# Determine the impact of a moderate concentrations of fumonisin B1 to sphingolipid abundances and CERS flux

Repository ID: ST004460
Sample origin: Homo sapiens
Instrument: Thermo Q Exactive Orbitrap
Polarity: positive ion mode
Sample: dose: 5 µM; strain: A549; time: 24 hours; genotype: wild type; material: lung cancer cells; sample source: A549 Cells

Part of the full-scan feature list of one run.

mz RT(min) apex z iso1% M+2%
489.304 5.06 8.6e5 - - -
533.330 5.06 6.1e5 - - -
577.356 5.06 5.8e5 1 25 -
446.282 5.06 1.8e5 - - -
325.237 5.07 3.1e5 1 23 -
478.302 5.08 1.6e5 - - -
263.056 5.13 5.3e5 - - -
224.063 5.13 3.2e5 - - -
283.121 5.13 2.0e5 - - -
239.107 5.15 2.0e5 - - -
269.175 5.16 2.3e5 - - -
329.005 5.16 1.7e5 - - -
478.330 5.17 2.0e5 - - -
416.301 5.17 2.0e5 - - -
313.237 5.18 1.0e6 1 18 -
327.008 5.18 1.8e5 - - -
330.264 5.19 3.7e5 1 21 -
550.323 5.19 2.7e5 - - -
335.219 5.19 2.3e5 - - -
390.278 5.20 8.8e5 2 45 -
434.304 5.20 6.9e5 2 43 -
402.249 5.20 4.9e5 1 17 -
322.259 5.20 4.1e5 - - -
456.317 5.20 4.1e5 2 49 -
412.792 5.20 3.9e5 - - -
404.265 5.20 3.1e5 1 19 -
368.264 5.20 2.0e5 2 38 -
719.499 5.21 2.5e5 1 25 -
350.218 5.22 2.0e5 - - -
349.259 5.22 1.9e5 - - -
586.417 5.24 2.0e6 - - -
630.443 5.24 1.6e6 1 30 6
366.285 5.24 1.2e6 1 18 -
674.469 5.24 1.1e6 1 33 7
412.291 5.24 8.8e5 - - -
718.496 5.24 7.2e5 - - -
476.286 5.24 6.7e5 - - -
455.341 5.24 5.7e5 1 12 -
415.267 5.24 5.2e5 1 15 -
371.241 5.24 4.3e5 - - -
